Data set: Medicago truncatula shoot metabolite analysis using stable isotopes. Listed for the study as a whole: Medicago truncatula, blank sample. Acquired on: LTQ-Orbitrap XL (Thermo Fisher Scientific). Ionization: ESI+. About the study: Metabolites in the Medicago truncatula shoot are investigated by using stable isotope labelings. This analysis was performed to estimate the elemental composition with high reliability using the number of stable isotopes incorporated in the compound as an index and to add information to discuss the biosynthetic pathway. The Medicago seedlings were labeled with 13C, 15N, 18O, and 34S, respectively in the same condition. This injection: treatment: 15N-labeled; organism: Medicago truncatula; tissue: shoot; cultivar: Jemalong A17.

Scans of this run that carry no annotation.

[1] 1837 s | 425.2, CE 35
# m/e, Abund
243.3, 3
245.2, 14
287.3, 8
289.1, 29
339.3, 3
363.2, 3
381.3, 100
407.3, 5

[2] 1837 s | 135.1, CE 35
# m/e, Abund
88.2, 7
89.0, 100
107.1, 5
116.9, 14

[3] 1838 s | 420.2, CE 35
# m/e, Abund
137.1, 66
138.2, 43
230.8, 31
232.0, 17
248.9, 100
250.0, 60
284.1, 63
285.1, 70
340.4, 24
358.3, 33
363.1, 20
386.3, 14
403.3, 80
411.8, 27

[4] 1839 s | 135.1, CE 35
# m/e, Abund
88.0, 5
89.0, 100
107.1, 4
116.9, 13

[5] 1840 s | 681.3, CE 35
# m/e, Abund
556.7, 18
557.3, 89
558.3, 7
617.2, 7
631.2, 4
648.5, 30
649.3, 100
663.3, 11

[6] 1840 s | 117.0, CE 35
# m/e, Abund
70.9, 10
75.0, 20
89.0, 24
99.0, 100
100.1, 4
105.0, 4

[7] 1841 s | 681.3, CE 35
# m/e, Abund
556.3, 44
557.3, 100
558.3, 7
647.5, 11
648.3, 58
649.2, 58

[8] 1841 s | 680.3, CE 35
# m/e, Abund
555.5, 5
556.2, 73
557.2, 40
616.2, 4
647.3, 18
648.2, 100
662.4, 6

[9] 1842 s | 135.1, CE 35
# m/e, Abund
88.9, 100
107.0, 4
116.9, 13

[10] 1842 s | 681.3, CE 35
# m/e, Abund
557.3, 31
558.3, 100
559.3, 6
618.1, 6
632.0, 3
637.5, 3
638.5, 7
648.5, 4
649.6, 35
650.3, 71
664.3, 9

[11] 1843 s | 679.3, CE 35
# m/e, Abund
537.4, 7
555.2, 31
556.2, 63
615.1, 5
635.4, 8
646.5, 12
647.2, 100
661.3, 7

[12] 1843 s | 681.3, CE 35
# m/e, Abund
556.2, 42
557.3, 100
558.2, 7
647.5, 10
648.3, 61
649.2, 58

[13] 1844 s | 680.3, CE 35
# m/e, Abund
556.2, 92
557.2, 49
616.2, 6
636.4, 4
647.5, 35
648.2, 100
662.4, 5

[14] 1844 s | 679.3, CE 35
# m/e, Abund
537.4, 8
555.4, 63
556.2, 62
615.0, 6
635.1, 4
647.0, 100
660.8, 5
661.5, 11

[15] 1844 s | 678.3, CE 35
# m/e, Abund
554.6, 10
555.2, 100
613.8, 3
646.1, 77
659.3, 3

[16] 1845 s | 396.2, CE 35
# m/e, Abund
127.0, 3
145.0, 7
231.1, 16
249.0, 100
377.3, 8
378.7, 45

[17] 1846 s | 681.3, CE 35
# m/e, Abund
555.7, 5
556.4, 45
557.3, 100
558.3, 6
647.4, 11
648.3, 66
649.2, 66

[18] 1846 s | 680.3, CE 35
# m/e, Abund
555.3, 6
556.3, 79
557.2, 44
616.1, 7
647.3, 27
648.1, 100
661.2, 5
662.2, 6

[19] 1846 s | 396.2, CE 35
# m/e, Abund
127.1, 4
145.0, 7
231.1, 16
248.9, 100
377.4, 12
378.1, 3
378.7, 46

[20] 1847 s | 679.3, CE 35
# m/e, Abund
477.3, 10
537.5, 12
554.6, 8
555.4, 46
556.2, 57
593.3, 4
615.1, 4
635.2, 8
646.5, 25
647.1, 100
660.6, 6
661.4, 9

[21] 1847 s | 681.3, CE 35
# m/e, Abund
510.4, 4
557.2, 32
558.3, 92
559.5, 3
601.4, 6
632.2, 4
638.1, 4
638.7, 4
639.5, 5
640.4, 7
649.3, 4
650.2, 100
664.2, 10

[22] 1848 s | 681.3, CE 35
# m/e, Abund
555.6, 7
556.4, 51
557.3, 100
558.3, 6
647.4, 10
648.2, 62
649.1, 80

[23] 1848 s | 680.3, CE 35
# m/e, Abund
457.4, 4
477.2, 7
478.2, 4
556.2, 85
557.2, 49
616.2, 4
632.8, 4
636.2, 5
638.2, 5
639.1, 4
647.5, 35
648.3, 100
661.6, 5
662.4, 7

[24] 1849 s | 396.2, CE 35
# m/e, Abund
127.1, 4
144.9, 7
231.1, 17
249.0, 100
337.2, 4
377.3, 11
378.6, 49

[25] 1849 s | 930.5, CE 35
# m/e, Abund
457.2, 100
485.3, 28
503.0, 73
567.5, 20
603.3, 21
613.1, 23
631.6, 21
645.2, 64
646.3, 82
649.0, 76
664.1, 47
780.7, 26
911.9, 20
912.9, 20

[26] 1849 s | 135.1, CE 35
# m/e, Abund
88.2, 6
89.0, 100
107.0, 4
117.0, 14

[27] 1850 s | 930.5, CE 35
# m/e, Abund
439.3, 16
456.8, 10
457.4, 85
503.0, 66
549.2, 11
567.0, 42
602.9, 34
612.6, 16
631.4, 20
645.2, 48
646.3, 17
649.1, 100
663.3, 19
781.0, 28

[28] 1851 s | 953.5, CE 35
# m/e, Abund
407.5, 6
416.1, 6
435.2, 17
453.2, 21
578.8, 13
597.0, 50
597.7, 7
611.2, 11
615.1, 11
755.3, 100
772.5, 9
909.5, 8
934.6, 9
935.4, 10

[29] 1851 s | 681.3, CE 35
# m/e, Abund
556.2, 4
557.3, 80
558.2, 10
610.1, 6
617.2, 7
620.3, 7
635.4, 4
637.3, 12
638.3, 13
639.4, 32
648.6, 18
649.2, 100
662.7, 7
663.4, 12

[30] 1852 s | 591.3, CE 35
# m/e, Abund
383.0, 18
417.5, 9
493.4, 16
505.4, 11
529.4, 12
537.2, 16
545.1, 9
547.2, 45
548.3, 12
555.1, 28
568.6, 14
569.4, 9
573.3, 100
582.3, 13

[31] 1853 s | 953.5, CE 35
# m/e, Abund
435.4, 10
453.3, 23
579.2, 13
597.1, 53
611.3, 10
615.2, 13
755.2, 100
772.3, 5
773.0, 19
791.0, 4

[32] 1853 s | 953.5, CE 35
# m/e, Abund
435.5, 9
453.3, 32
454.5, 22
579.1, 17
580.4, 12
597.1, 31
598.1, 85
612.3, 14
616.1, 12
621.7, 8
755.6, 66
756.4, 100
773.3, 12
936.4, 10

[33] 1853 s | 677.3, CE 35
# m/e, Abund
217.1, 4
252.9, 5
501.2, 19
522.3, 11
538.5, 11
539.3, 21
552.5, 8
553.3, 36
554.2, 100
555.3, 6
633.3, 5
644.1, 7
645.3, 15
659.3, 10

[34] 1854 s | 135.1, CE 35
# m/e, Abund
88.1, 6
89.0, 100
107.1, 5
117.0, 16

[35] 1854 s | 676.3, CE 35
# m/e, Abund
234.2, 8
251.7, 6
482.3, 6
500.1, 43
521.2, 6
538.3, 18
539.5, 6
552.2, 37
553.2, 100
554.2, 57
643.2, 7
644.2, 21
657.4, 8
658.2, 15

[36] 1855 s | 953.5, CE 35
# m/e, Abund
407.4, 3
435.4, 12
453.3, 25
567.2, 4
579.3, 14
597.2, 55
611.2, 11
615.2, 13
755.2, 100
773.0, 18
791.1, 3

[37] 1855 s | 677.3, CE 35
# m/e, Abund
217.2, 9
235.2, 9
253.0, 6
500.4, 11
501.2, 22
522.3, 8
538.3, 11
539.4, 30
553.6, 58
554.3, 100
555.1, 9
644.1, 8
645.3, 23
659.2, 25

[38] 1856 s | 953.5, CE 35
# m/e, Abund
435.3, 13
436.5, 10
453.4, 10
454.3, 24
580.3, 19
597.1, 72
598.2, 75
611.6, 16
612.3, 12
615.4, 13
616.3, 9
755.2, 52
756.2, 100
774.1, 12

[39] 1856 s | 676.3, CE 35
# m/e, Abund
216.1, 9
234.1, 10
432.5, 13
500.1, 53
513.5, 8
538.3, 30
552.2, 41
553.2, 100
554.3, 56
631.3, 16
643.1, 14
644.3, 24
657.6, 15
658.4, 22

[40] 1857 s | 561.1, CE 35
# m/e, Abund
257.2, 6
285.2, 7
295.1, 60
313.2, 100
315.2, 17
355.2, 11
525.1, 5
543.2, 28

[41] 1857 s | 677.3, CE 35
# m/e, Abund
216.1, 16
217.2, 18
234.0, 18
235.1, 16
252.2, 17
253.1, 14
482.3, 9
483.3, 11
500.1, 100
501.1, 100
553.3, 9
554.2, 12
658.2, 8
659.2, 9

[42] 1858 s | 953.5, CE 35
# m/e, Abund
435.3, 15
453.3, 28
471.2, 5
565.4, 4
567.3, 5
579.2, 19
597.2, 67
611.4, 11
615.3, 10
625.4, 5
755.3, 100
772.5, 8
773.3, 9
865.3, 5

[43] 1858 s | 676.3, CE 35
# m/e, Abund
216.2, 23
233.9, 17
251.9, 12
500.1, 81
537.8, 17
539.3, 23
552.1, 19
553.2, 100
554.2, 69
632.3, 22
643.2, 17
644.2, 37
657.3, 12
658.3, 23

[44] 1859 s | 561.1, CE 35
# m/e, Abund
257.3, 5
285.1, 7
295.1, 62
313.2, 100
315.2, 13
355.2, 10
517.3, 3
525.1, 4
543.3, 26

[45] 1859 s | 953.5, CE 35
# m/e, Abund
435.2, 9
436.4, 21
453.3, 20
454.4, 28
579.7, 10
580.4, 14
596.9, 35
598.2, 53
611.6, 8
612.6, 8
616.3, 13
755.2, 33
756.3, 100
936.2, 12

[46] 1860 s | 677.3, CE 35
# m/e, Abund
216.2, 14
217.1, 16
234.1, 15
235.2, 17
252.0, 20
253.0, 13
482.3, 10
483.2, 9
500.1, 91
501.1, 100
553.2, 8
554.3, 10
657.5, 6
658.8, 12

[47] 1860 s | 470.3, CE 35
# m/e, Abund
231.0, 21
248.0, 6
249.0, 27
283.1, 5
303.2, 16
304.0, 21
309.2, 6
327.1, 31
345.2, 17
361.9, 5
362.8, 100

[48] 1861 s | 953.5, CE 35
# m/e, Abund
435.4, 13
453.5, 30
543.2, 6
545.5, 7
579.2, 13
597.1, 56
611.2, 10
615.2, 12
755.3, 100
773.1, 7
822.1, 15
865.3, 22
909.4, 8
934.9, 7

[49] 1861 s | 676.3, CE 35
# m/e, Abund
234.2, 45
464.0, 28
481.2, 56
499.8, 100
500.5, 33
538.4, 27
552.3, 62
553.2, 60
554.2, 51
632.4, 68
643.6, 30
644.4, 69
658.1, 95
666.5, 26

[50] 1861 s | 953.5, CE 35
# m/e, Abund
436.4, 16
453.3, 32
454.4, 32
546.4, 17
580.3, 30
597.1, 14
598.2, 76
615.0, 26
755.1, 18
756.1, 100
866.3, 23
883.0, 19
896.3, 19
936.3, 20

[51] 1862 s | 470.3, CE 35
# m/e, Abund
231.0, 21
247.9, 6
249.0, 30
283.2, 5
303.2, 17
304.0, 26
309.2, 7
327.2, 28
345.0, 18
362.3, 36
362.9, 100
364.0, 3

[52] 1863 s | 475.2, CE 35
# m/e, Abund
213.2, 8
214.1, 11
287.2, 100
289.1, 3
343.2, 27
373.3, 9
387.3, 15
401.2, 8
417.3, 74

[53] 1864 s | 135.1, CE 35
# m/e, Abund
88.2, 7
88.9, 100
107.0, 7
116.9, 16

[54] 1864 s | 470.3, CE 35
# m/e, Abund
231.0, 20
248.5, 8
249.1, 23
283.2, 3
303.2, 10
304.0, 23
309.3, 6
327.0, 24
344.6, 4
345.2, 14
362.2, 14
362.9, 100
363.9, 3

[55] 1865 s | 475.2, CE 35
# m/e, Abund
213.2, 10
214.1, 11
287.1, 100
343.2, 27
373.4, 8
387.2, 15
401.2, 6
417.2, 77

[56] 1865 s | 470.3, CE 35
# m/e, Abund
230.9, 23
232.1, 14
249.0, 37
250.1, 21
303.1, 13
304.1, 27
304.9, 29
327.0, 22
328.1, 35
345.1, 17
346.2, 20
362.5, 23
363.2, 65
363.9, 100

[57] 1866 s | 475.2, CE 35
# m/e, Abund
213.1, 9
214.0, 15
215.1, 7
272.1, 4
287.1, 86
288.1, 73
343.2, 13
344.2, 26
374.3, 10
387.2, 6
388.3, 19
402.2, 10
417.2, 18
418.2, 100

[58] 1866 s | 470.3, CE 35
# m/e, Abund
231.1, 16
248.2, 7
249.0, 26
283.2, 5
303.2, 17
304.0, 22
309.2, 5
327.0, 25
345.0, 19
362.2, 14
362.9, 100
363.7, 5

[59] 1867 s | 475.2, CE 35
# m/e, Abund
213.1, 8
214.1, 10
287.1, 100
289.2, 3
343.2, 23
373.3, 9
387.2, 13
401.3, 6
417.3, 69

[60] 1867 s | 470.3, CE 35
# m/e, Abund
230.9, 30
232.1, 15
249.1, 34
250.1, 21
284.2, 7
303.2, 7
304.1, 35
305.0, 25
327.0, 17
328.1, 31
345.1, 12
346.0, 14
363.0, 83
364.0, 100

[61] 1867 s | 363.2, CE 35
# m/e, Abund
115.0, 68
139.1, 12
231.1, 33
249.0, 66
251.3, 13
299.0, 15
303.1, 19
305.1, 71
307.2, 24
319.2, 12
322.5, 14
327.0, 37
344.6, 41
345.3, 100

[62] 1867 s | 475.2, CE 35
# m/e, Abund
213.1, 9
214.0, 16
215.1, 8
272.1, 5
287.1, 84
288.1, 70
343.2, 13
344.2, 28
374.3, 11
387.3, 6
388.3, 16
402.3, 9
417.3, 20
418.3, 100

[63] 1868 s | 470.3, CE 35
# m/e, Abund
230.9, 19
247.8, 5
249.0, 29
283.1, 3
303.1, 15
303.9, 29
309.3, 5
327.0, 27
345.0, 21
362.3, 32
363.1, 100

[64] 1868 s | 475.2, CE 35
# m/e, Abund
213.1, 8
214.1, 12
272.2, 3
287.1, 100
289.1, 3
343.2, 23
344.1, 3
373.2, 8
387.3, 13
401.2, 7
417.2, 70

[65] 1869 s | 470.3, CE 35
# m/e, Abund
231.0, 24
232.0, 10
249.0, 36
250.0, 22
303.9, 37
304.9, 25
310.3, 7
327.1, 30
328.0, 23
345.0, 11
346.2, 13
362.9, 80
363.9, 100
427.2, 9

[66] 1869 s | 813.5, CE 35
# m/e, Abund
263.4, 4
381.4, 6
399.4, 5
421.4, 41
439.3, 69
457.4, 100
579.6, 6
597.4, 32
614.8, 23
615.5, 87
633.0, 35
651.0, 8
794.7, 9
795.6, 5

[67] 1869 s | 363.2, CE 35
# m/e, Abund
105.0, 10
115.1, 32
139.0, 17
231.1, 19
249.0, 43
251.2, 12
273.0, 8
299.2, 12
302.7, 12
303.3, 9
304.9, 63
307.2, 13
326.9, 32
345.1, 100

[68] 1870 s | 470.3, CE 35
# m/e, Abund
231.0, 18
248.3, 6
249.1, 21
283.2, 3
303.3, 13
304.0, 23
309.1, 4
327.1, 23
345.1, 15
362.1, 14
362.8, 100
363.8, 6
382.0, 3

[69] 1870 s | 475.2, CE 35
# m/e, Abund
213.2, 9
214.1, 11
287.1, 100
289.2, 4
343.2, 23
373.4, 8
387.2, 14
401.3, 8
417.3, 74

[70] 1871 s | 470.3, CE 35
# m/e, Abund
231.0, 21
232.1, 11
249.0, 30
250.1, 14
303.3, 14
304.2, 29
305.0, 15
327.1, 14
328.0, 29
346.2, 19
362.9, 48
363.9, 100
427.4, 12
453.3, 12

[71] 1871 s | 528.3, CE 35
# m/e, Abund
163.0, 17
204.9, 13
283.1, 15
288.9, 33
307.1, 100
325.1, 11
385.3, 21
403.1, 95
420.9, 17
437.0, 20
493.0, 58
496.3, 14
510.3, 17
510.9, 14

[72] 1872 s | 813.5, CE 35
# m/e, Abund
313.7, 7
403.3, 8
421.5, 30
439.5, 37
457.2, 67
579.1, 9
597.3, 25
615.2, 100
633.2, 41
651.4, 12
767.2, 6
769.3, 7
793.0, 5
795.1, 13

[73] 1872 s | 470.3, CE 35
# m/e, Abund
231.0, 24
247.8, 4
249.0, 29
283.2, 4
303.2, 13
304.0, 27
309.3, 5
327.0, 28
345.1, 16
362.1, 21
362.9, 100
363.9, 3
396.9, 4

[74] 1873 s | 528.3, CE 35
# m/e, Abund
163.0, 15
271.1, 12
283.1, 14
289.1, 40
306.3, 13
307.1, 100
324.8, 19
385.1, 21
403.1, 87
420.8, 20
437.1, 16
493.0, 56
496.2, 11
510.5, 34

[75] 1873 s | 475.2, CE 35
# m/e, Abund
213.0, 8
214.1, 13
272.1, 4
287.1, 100
289.0, 4
343.2, 28
344.1, 3
373.3, 8
387.2, 18
401.2, 8
417.2, 69

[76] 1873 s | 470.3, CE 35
# m/e, Abund
231.0, 17
232.1, 10
249.0, 24
303.2, 10
304.0, 21
305.0, 19
327.0, 11
328.1, 26
345.2, 17
346.1, 21
362.7, 39
363.7, 100
427.4, 17
453.1, 20

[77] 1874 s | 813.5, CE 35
# m/e, Abund
421.3, 16
439.4, 39
457.4, 45
579.5, 17
597.4, 33
615.4, 100
625.4, 14
632.8, 25
651.2, 11
742.6, 12
762.6, 10
763.6, 13
769.5, 13
795.5, 12

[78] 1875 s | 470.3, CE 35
# m/e, Abund
231.0, 27
247.9, 8
248.9, 33
283.2, 5
303.3, 22
304.0, 23
309.1, 6
327.1, 34
345.0, 33
362.2, 17
362.9, 100
396.9, 5
451.2, 8
453.2, 5

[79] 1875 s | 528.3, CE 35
# m/e, Abund
162.8, 18
283.3, 11
289.0, 30
307.1, 100
323.2, 14
361.1, 10
385.1, 10
403.0, 63
420.9, 14
483.5, 12
493.2, 30
495.9, 21
510.0, 12
510.6, 43

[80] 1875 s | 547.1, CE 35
# m/e, Abund
243.2, 7
271.2, 9
281.2, 64
299.1, 100
341.2, 8
501.1, 3
511.1, 4
529.2, 19

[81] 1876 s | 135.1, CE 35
# m/e, Abund
88.2, 7
89.0, 100
107.0, 5
117.0, 13

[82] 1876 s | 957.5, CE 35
# m/e, Abund
443.3, 8
503.2, 12
583.2, 13
615.7, 19
631.4, 10
649.2, 10
719.5, 10
762.3, 16
781.3, 18
881.6, 9
900.4, 7
913.7, 24
939.3, 100
941.3, 14

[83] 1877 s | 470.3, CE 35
# m/e, Abund
199.1, 5
204.8, 7
231.0, 24
248.0, 6
249.0, 34
303.3, 28
304.0, 33
309.3, 7
327.1, 35
345.1, 58
362.8, 100
364.0, 5
378.9, 5
451.3, 8

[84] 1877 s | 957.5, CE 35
# m/e, Abund
373.3, 22
381.2, 25
610.0, 22
630.9, 20
693.6, 25
695.7, 23
795.5, 40
877.4, 22
879.8, 24
883.4, 27
913.4, 89
929.1, 21
937.2, 29
939.1, 100

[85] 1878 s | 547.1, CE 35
# m/e, Abund
243.3, 6
271.2, 10
281.2, 66
299.1, 100
341.3, 7
529.1, 21

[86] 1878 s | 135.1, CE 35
# m/e, Abund
88.0, 4
88.9, 100
107.1, 4
117.0, 12

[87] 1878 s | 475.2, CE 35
# m/e, Abund
213.1, 7
214.1, 12
287.1, 100
343.1, 25
344.1, 4
373.3, 9
387.2, 14
401.2, 4
417.2, 59

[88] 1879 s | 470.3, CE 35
# m/e, Abund
205.0, 9
230.9, 29
249.0, 42
282.1, 6
303.2, 26
304.0, 50
309.3, 10
327.0, 40
345.0, 100
346.2, 7
362.2, 11
362.8, 86
379.0, 8
396.9, 11

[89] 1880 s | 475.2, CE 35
# m/e, Abund
213.2, 8
214.2, 12
287.2, 100
343.3, 25
344.2, 3
373.3, 9
387.3, 14
417.3, 59

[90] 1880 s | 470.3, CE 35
# m/e, Abund
231.1, 41
232.1, 28
249.0, 68
250.0, 33
303.2, 28
304.1, 75
305.0, 54
327.1, 33
328.0, 39
345.0, 67
346.1, 100
362.3, 25
363.2, 62
363.9, 72

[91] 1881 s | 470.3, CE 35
# m/e, Abund
201.1, 6
205.0, 14
231.0, 28
248.0, 7
249.1, 48
303.2, 28
304.0, 57
309.3, 9
327.1, 40
345.0, 100
362.2, 11
362.9, 94
379.1, 7
397.0, 9
